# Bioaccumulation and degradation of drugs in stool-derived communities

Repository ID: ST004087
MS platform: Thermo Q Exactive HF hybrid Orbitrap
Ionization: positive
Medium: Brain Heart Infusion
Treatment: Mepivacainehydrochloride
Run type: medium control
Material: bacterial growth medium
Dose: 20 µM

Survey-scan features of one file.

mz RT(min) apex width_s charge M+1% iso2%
72.0813 0.34 4.2e6 3 - - -
115.1233 0.34 3.5e6 1 - - -
464.7230 0.34 2.8e6 2 1 14 23
140.9619 0.34 2.4e6 2 - - -
142.9592 0.34 2.1e6 2 1 19 -
144.1384 0.34 1.8e6 1 - - -
88.0761 0.34 1.8e6 1 - - -
233.9151 0.34 1.6e6 1 - - -
235.9132 0.34 1.6e6 1 - - -
286.8918 0.34 1.5e6 2 - - -
313.1439 0.34 1.5e6 4 - - -
98.0968 0.34 1.5e6 1 - - -
145.9544 0.34 1.3e6 2 - - -
145.9793 0.34 1.2e6 2 - - -
87.0045 0.34 1.1e6 1 - - -
100.9325 0.34 1.0e6 2 - - -
137.1075 0.34 1.0e6 1 - - -
314.8499 0.34 8.7e5 2 - - -
129.1024 0.34 8.3e5 1 - - -
118.1229 0.34 8.2e5 1 - - -
130.0977 0.34 7.5e5 1 - - -
114.9645 0.34 7.3e5 1 - - -
112.0760 0.34 6.3e5 2 - - -
112.9671 0.34 4.8e5 2 - - -
146.9475 0.34 4.7e5 1 - - -
99.0109 0.34 4.7e5 2 - - -
368.7942 0.34 4.1e5 2 - - -
300.8975 0.34 4.0e5 2 - - -
197.1288 0.34 3.7e5 3 - - -
285.8937 0.34 4.2e6 2 - - -
118.0654 0.34 2.9e6 4 1 13 -
336.8029 0.34 2.4e6 2 - - -
505.7497 0.34 1.8e6 2 1 16 -
405.8243 0.34 1.8e6 2 - - -
111.9686 0.34 1.6e6 2 - - -
72.9376 0.34 1.5e6 2 - - -
364.7978 0.34 1.5e6 2 - - -
157.9740 0.34 1.4e6 2 - - -
128.9509 0.34 1.3e6 2 - - -
366.7983 0.34 1.2e6 2 - - -
300.9207 0.34 9.4e5 2 - - -
116.9722 0.34 8.4e5 2 - - -
95.9738 0.34 7.8e5 2 - - -
107.5177 0.34 7.8e5 2 - - -
291.8847 0.34 7.7e5 2 - - -
130.9666 0.34 7.5e5 2 - - -
212.0742 0.34 7.3e5 1 - - -
309.8952 0.34 6.5e5 1 - - -
147.9775 0.34 6.4e5 1 - - -
96.9616 0.34 5.4e5 2 - - -
163.9651 0.34 5.3e5 1 - - -
462.7277 0.34 5.2e5 2 - - -
432.8354 0.34 5.0e5 2 - - -
112.9562 0.34 5.0e5 2 - - -
114.9566 0.34 4.9e5 1 - - -
98.9618 0.34 4.8e5 2 - - -
160.9695 0.34 4.5e5 2 - - -
623.6846 0.34 4.4e5 1 - - -
96.9722 0.34 4.3e5 2 - - -
118.9676 0.34 3.6e5 2 - - -
86.0969 0.35 3.9e6 2 - - -
124.0871 0.35 3.5e6 1 - - -
326.9203 0.35 2.8e6 3 - - -
180.1595 0.35 1.4e6 6 - - -
303.9042 0.35 1.4e6 2 - - -
142.9913 0.35 1.4e6 6 - - -
407.8247 0.35 1.2e6 2 - - -
161.9698 0.35 9.0e5 2 - - -
332.9109 0.35 8.9e5 3 - - -
61.0402 0.35 8.5e5 2 - - -
377.8294 0.35 6.2e5 2 - - -
209.9461 0.35 6.1e5 3 - - -
183.9850 0.35 5.8e5 3 - - -
89.0601 0.35 5.2e5 10 - - -
177.9798 0.35 5.1e5 3 - - -
218.1540 0.35 4.8e5 4 - - -
304.9029 0.35 4.6e5 2 - - -
125.9725 0.35 4.4e5 5 - - -
158.9724 0.35 4.3e5 2 - - -
282.8834 0.35 4.0e5 1 - - -
108.5178 0.35 3.5e5 4 - - -
200.9958 0.35 3.7e6 12 - - -
181.9884 0.35 2.5e6 7 - - -
166.0976 0.35 2.1e6 3 - - -
125.0711 0.35 2.0e6 3 - - -
536.1658 0.35 1.2e6 2 1 47 -
107.0706 0.35 9.0e5 13 - - -
708.5120 0.35 8.7e5 2 1 57 -
433.8195 0.35 8.6e5 3 - - -
228.0075 0.35 5.8e5 8 - - -
313.9289 0.35 5.6e5 3 - - -
202.9962 0.35 4.9e5 4 - - -
207.1242 0.35 4.8e5 4 - - -
185.9833 0.35 4.3e5 8 - - -
160.9646 0.35 3.8e5 3 - - -
137.9878 0.35 3.5e5 4 - - -
680.4810 0.36 8.8e5 2 1 48 -
201.9911 0.36 8.4e5 3 - - -
694.3445 0.36 6.9e5 2 - - -
355.8764 0.36 6.7e5 3 - - -
202.1228 0.36 6.1e5 13 - - -
400.8455 0.36 5.5e5 2 - - -
663.4537 0.36 4.8e5 2 1 46 -
223.9885 0.37 2.4e6 7 - - -
488.1941 0.37 2.1e6 2 - - -
490.1918 0.37 1.1e6 2 - - -
169.9774 0.37 1.1e6 7 - - -
226.0122 0.37 1.0e6 7 - - -
475.3106 0.37 7.9e5 2 - - -
129.9588 0.37 6.8e5 6 - - -
279.1592 0.37 5.0e5 4 - - -
96.3100 0.37 4.7e5 2 - - -
449.8148 0.37 4.0e5 2 - - -
537.5357 0.37 4.0e5 3 - - -
354.9322 0.37 3.5e5 13 - - -
614.4639 0.37 2.2e6 2 - - -
605.3919 0.37 1.4e6 2 1 35 -
70.0657 0.37 4.5e5 4 - - -
325.2010 0.37 3.9e5 2 - - -
351.2353 0.38 4.0e6 2 1 23 -
87.0445 0.38 2.0e6 2 - - -
205.1436 0.38 1.5e6 2 - - -
338.3419 0.38 1.5e6 2 1 30 -
358.2014 0.38 1.3e6 2 - - -
477.3649 0.38 1.1e6 2 - - -
207.1380 0.38 8.5e5 1 - - -
460.3108 0.38 5.9e5 2 - - -
399.2242 0.38 4.7e5 2 - - -
158.1541 0.38 4.5e5 4 - - -
384.3475 0.38 4.2e5 4 - - -
585.4007 0.38 3.6e5 3 - - -
559.1656 0.39 3.2e6 2 1 30 20
600.1922 0.39 2.6e6 2 1 35 31
179.1543 0.39 2.2e6 2 - - -
213.1387 0.39 1.7e6 2 - - -
239.1279 0.39 1.6e6 2 - - -
155.1179 0.39 1.6e6 2 - - -
163.0755 0.39 1.1e6 3 - - -
220.1697 0.39 9.7e5 2 - - -
380.3374 0.39 7.1e5 2 - - -
393.2200 0.39 6.1e5 2 - - -
188.1282 0.39 5.0e5 2 - - -
421.2510 0.39 4.4e5 2 - - -
172.9564 0.39 3.2e6 2 - - -
234.1323 0.39 2.4e6 2 - - -
454.2618 0.39 2.1e6 2 - - -
130.0500 0.39 2.0e6 2 - - -
359.3157 0.39 2.0e6 2 1 25 -
500.2673 0.39 1.6e6 2 - - -
250.1648 0.39 1.4e6 2 - - -
248.1478 0.39 1.4e6 2 2 28 -
217.1072 0.39 1.2e6 2 - - -
174.9534 0.39 1.1e6 2 - - -
147.1129 0.39 1.0e6 5 - - -
175.1190 0.39 9.1e5 3 - - -
178.1228 0.39 9.0e5 2 - - -
213.9830 0.39 7.9e5 2 - - -
199.9753 0.39 7.5e5 2 - - -
461.2419 0.39 6.6e5 2 - - -
165.1388 0.39 6.5e5 2 - - -
131.9299 0.39 4.3e5 2 - - -
211.0867 0.40 4.9e6 2 1 15 -
222.1854 0.40 4.0e6 3 1 17 -
331.2846 0.40 3.8e6 3 1 20 -
572.1609 0.40 2.7e6 2 1 28 32
426.2304 0.40 2.2e6 2 - - -
472.2359 0.40 1.8e6 2 - - -
381.2977 0.40 1.8e6 2 - - -
369.2461 0.40 1.6e6 2 - - -
135.0918 0.40 1.6e6 2 - - -
348.3110 0.40 1.5e6 2 - - -
151.1231 0.40 8.9e5 2 - - -
313.2738 0.40 8.7e5 2 - - -
188.0006 0.40 7.9e5 2 - - -
376.3425 0.40 7.8e5 2 - - -
391.2920 0.40 7.7e5 2 - - -
64.0163 0.40 7.3e5 4 - - -
341.9240 0.40 6.5e5 6 - - -
148.0605 0.40 5.4e5 9 - - -
327.2532 0.41 4.8e6 2 - - -
345.2638 0.41 3.7e6 2 - - -
355.2845 0.41 3.3e6 2 - - -
531.1341 0.41 3.2e6 2 1 28 -
373.2951 0.41 2.7e6 2 - - -
311.1854 0.41 2.3e6 2 - - -
207.0865 0.41 1.5e6 2 - - -
401.2405 0.41 1.3e6 1 - - -
150.0915 0.41 8.9e5 3 - - -
306.2178 0.41 7.2e5 2 - - -
149.1174 0.41 3.5e6 1 - - -
151.0755 0.41 2.2e6 2 - - -
73.0653 0.41 2.2e6 2 - - -
119.0858 0.41 2.1e6 1 - - -
146.0601 0.41 1.8e6 1 - - -
229.1337 0.41 1.3e6 2 - - -
133.0649 0.41 1.2e6 2 - - -
105.0702 0.41 1.2e6 2 - - -
164.1071 0.41 1.1e6 3 - - -
251.1854 0.41 9.2e5 2 - - -
262.0746 0.41 7.5e5 2 - - -
240.1231 0.41 7.5e5 2 - - -
228.1959 0.41 7.2e5 2 - - -
91.0546 0.41 6.0e5 2 - - -
186.1489 0.41 5.1e5 3 - - -
162.0914 0.41 4.3e5 3 - - -
168.0656 0.41 4.0e5 3 - - -
95.0859 0.41 3.8e5 5 - - -
193.1701 0.42 4.7e6 2 - - -
227.1755 0.42 3.9e6 2 - - -
181.1336 0.42 3.7e6 2 - - -
138.0915 0.42 3.3e6 1 - - -
111.0205 0.42 2.9e6 2 - - -
207.1858 0.42 2.9e6 2 - - -
430.2009 0.42 2.5e6 2 - - -
231.0934 0.42 2.3e6 1 - - -
179.1544 0.42 2.0e6 2 - - -
170.1176 0.42 1.8e6 2 - - -
138.0551 0.42 1.7e6 7 - - -
368.1269 0.42 1.7e6 2 - - -
256.1593 0.42 1.7e6 2 - - -
218.1177 0.42 1.5e6 1 - - -
184.1333 0.42 1.5e6 2 - - -
195.1493 0.42 1.4e6 2 - - -
140.0707 0.42 1.4e6 3 - - -
102.0917 0.42 1.4e6 2 - - -
267.1704 0.42 1.4e6 2 - - -
230.1177 0.42 1.3e6 2 - - -
422.3478 0.42 1.2e6 2 - - -
241.1698 0.42 1.2e6 2 - - -
242.2843 0.42 1.2e6 1 - - -
168.1020 0.42 1.2e6 8 - - -
253.1548 0.42 1.2e6 2 - - -
219.1129 0.42 1.1e6 2 - - -
130.1592 0.42 1.1e6 2 - - -
223.1441 0.42 1.0e6 2 - - -
194.1177 0.42 9.9e5 2 - - -
215.1180 0.42 9.8e5 2 - - -
166.1227 0.42 9.8e5 2 - - -
224.1282 0.42 8.6e5 2 - - -
315.1918 0.42 8.5e5 2 - - -
317.2075 0.42 7.9e5 2 - - -
201.1024 0.42 7.9e5 2 - - -
206.0812 0.42 7.4e5 2 - - -
198.1127 0.42 7.2e5 2 - - -
236.1284 0.42 7.2e5 2 - - -
148.0758 0.42 7.0e5 3 - - -
208.0971 0.42 6.8e5 2 - - -
235.0866 0.42 6.5e5 2 - - -
116.1073 0.42 6.5e5 3 - - -
450.3794 0.42 6.4e5 2 - - -
221.1286 0.42 6.4e5 3 - - -
200.1072 0.42 6.3e5 2 - - -
174.0914 0.42 6.0e5 2 - - -
97.0652 0.42 6.0e5 2 - - -
308.1971 0.42 5.9e5 1 - - -
208.1333 0.42 5.6e5 3 - - -
229.1436 0.42 5.5e5 1 - - -
384.2129 0.42 5.4e5 2 - - -
262.1641 0.42 5.1e5 1 - - -
183.1018 0.42 4.9e5 2 - - -
115.0756 0.42 4.9e5 2 - - -
250.1553 0.42 4.5e5 2 - - -
172.1333 0.42 4.4e5 5 - - -
200.1646 0.42 3.9e5 7 - - -
115.1232 0.42 3.8e5 3 - - -
141.0911 0.42 3.6e5 3 - - -
305.8996 0.43 4.6e6 3 - - -
88.1125 0.43 4.0e6 5 - - -
231.1127 0.43 3.5e6 2 - - -
213.1598 0.43 3.2e6 2 - - -
116.1436 0.43 2.9e6 2 - - -
326.9201 0.43 2.9e6 2 - - -
210.1126 0.43 2.7e6 3 - - -
110.5221 0.43 2.4e6 2 - - -
393.1220 0.43 2.4e6 2 - - -
224.0118 0.43 2.2e6 6 - - -
207.1130 0.43 2.1e6 2 - - -
193.1337 0.43 2.0e6 2 - - -
95.0608 0.43 1.9e6 2 - - -
356.2544 0.43 1.8e6 2 - - -
359.8187 0.43 1.6e6 2 - - -
166.0975 0.43 1.6e6 2 - - -
354.1115 0.43 1.6e6 2 - - -
97.5147 0.43 1.6e6 2 - - -
261.1599 0.43 1.6e6 2 - - -
178.0863 0.43 1.5e6 2 - - -
179.1179 0.43 1.5e6 3 - - -
453.3075 0.43 1.5e6 2 - - -
433.8192 0.43 1.5e6 2 - - -
182.1177 0.43 1.4e6 3 - - -
112.0182 0.43 1.3e6 2 - - -
274.2742 0.43 1.3e6 2 - - -
209.1286 0.43 1.3e6 10 - - -
301.2122 0.43 1.2e6 2 - - -
196.1334 0.43 1.2e6 3 - - -
332.9113 0.43 1.2e6 1 - - -
342.1814 0.43 1.1e6 2 - - -
196.0969 0.43 1.1e6 9 - - -
285.8937 0.43 1.1e6 3 - - -
241.0971 0.43 1.1e6 2 - - -
418.2340 0.43 1.1e6 2 - - -
88.0761 0.43 1.0e6 5 - - -
183.1493 0.43 9.9e5 2 - - -
136.0758 0.43 9.4e5 5 - - -
311.0690 0.43 8.9e5 2 - - -
405.8245 0.43 8.4e5 2 - - -
219.1745 0.43 8.3e5 2 - - -
247.1440 0.43 8.3e5 2 - - -
65.0061 0.43 8.1e5 2 - - -
160.0969 0.43 7.8e5 2 - - -
246.8624 0.43 7.6e5 2 - - -
193.0974 0.43 7.3e5 4 - - -
305.2184 0.43 7.1e5 2 - - -
191.1180 0.43 7.1e5 2 - - -
190.0863 0.43 7.0e5 3 - - -
327.9184 0.43 7.0e5 4 - - -
271.2019 0.43 6.9e5 2 - - -
205.0172 0.43 6.9e5 1 - - -
122.0603 0.43 6.9e5 3 - - -
350.1002 0.43 6.8e5 2 - - -
107.5176 0.43 6.8e5 2 - - -
109.5219 0.43 6.7e5 2 - - -
83.0608 0.43 6.6e5 3 - - -
307.8999 0.43 6.5e5 3 - - -
177.1023 0.43 6.4e5 4 - - -
170.0813 0.43 6.3e5 8 - - -
176.0707 0.43 6.0e5 2 - - -
505.7494 0.43 5.9e5 2 - - -
407.8245 0.43 5.8e5 1 - - -
169.1336 0.43 5.8e5 2 - - -
212.1415 0.43 5.4e5 2 - - -
175.0867 0.43 5.0e5 4 - - -
235.1078 0.43 5.0e5 3 - - -
257.1287 0.43 4.9e5 2 - - -
186.0915 0.43 4.7e5 2 - - -
94.0655 0.43 4.7e5 4 - - -
234.1126 0.43 4.5e5 2 - - -
218.1024 0.43 4.4e5 2 - - -
233.1287 0.43 3.7e5 5 - - -
214.1431 0.43 3.5e5 3 - - -
252.1232 0.43 3.4e5 2 - - -
164.0707 0.43 2.8e6 3 - - -
158.0813 0.43 1.6e6 8 - - -
354.2388 0.43 9.8e5 3 - - -
146.0813 0.43 9.6e5 2 - - -
532.0105 0.43 7.7e5 2 - - -
61.2815 0.43 7.4e5 2 - - -
169.0609 0.43 6.1e5 2 - - -
286.8922 0.43 5.2e5 3 - - -
343.0583 0.43 5.1e5 3 - - -
427.1067 0.43 4.8e5 3 - - -
124.0395 0.43 4.6e5 6 - - -
291.8848 0.43 3.8e5 2 - - -
246.1257 0.43 3.5e5 2 - - -
225.1599 0.43 3.4e5 4 - - -
183.1129 0.44 3.0e6 3 1 10 -
386.0801 0.44 2.8e6 3 1 19 -
215.0850 0.44 1.2e6 7 - - -
311.1965 0.44 9.4e5 2 - - -
186.1126 0.44 9.0e5 3 - - -
126.0551 0.44 7.0e5 6 - - -
127.0868 0.44 5.8e5 4 - - -
384.0642 0.44 5.3e5 2 - - -
150.0583 0.44 5.1e5 7 - - -
267.1108 0.44 4.3e5 2 - - -
163.0867 0.44 4.3e5 4 - - -
270.1238 0.44 3.8e5 2 - - -
179.0816 0.44 3.4e5 8 - - -
130.0654 0.44 3.4e5 7 - - -
370.0520 0.45 2.0e6 3 - - -
107.0529 0.45 8.7e5 5 - - -
215.1391 0.45 7.3e5 3 - - -
160.0759 0.45 6.8e5 4 - - -
306.1214 0.45 6.8e5 2 - - -
322.0952 0.45 3.8e5 2 - - -
174.0762 0.45 3.4e5 5 - - -
188.0932 0.45 2.8e6 3 1 7 -
124.0759 0.45 1.9e6 3 - - -
194.1541 0.45 1.8e6 88 - - -
151.0867 0.45 1.7e6 8 1 11 -
133.0762 0.45 1.7e6 2 - - -
108.0811 0.45 1.5e6 2 - - -
300.1709 0.45 1.1e6 2 - - -
199.1887 0.45 1.0e6 16 - - -
192.1132 0.45 8.9e5 2 - - -
318.8868 0.45 5.0e5 3 - - -
336.0845 0.45 4.5e5 4 - - -
147.9838 0.45 4.1e5 6 - - -
410.1712 0.45 3.9e5 7 - - -
106.0502 0.45 3.6e5 13 - - -
122.0967 0.46 4.6e6 3 1 7 -
96.0448 0.46 3.1e6 1 1 12 -
220.1446 0.46 3.1e6 3 1 12 -
239.9955 0.46 2.9e6 5 - - -
128.0708 0.46 2.7e6 9 - - -
385.9258 0.46 2.0e6 4 - - -
188.0741 0.46 1.4e6 6 - - -
130.0864 0.46 1.2e6 9 - - -
61.0402 0.46 1.1e6 8 - - -
379.1065 0.46 9.9e5 4 - - -
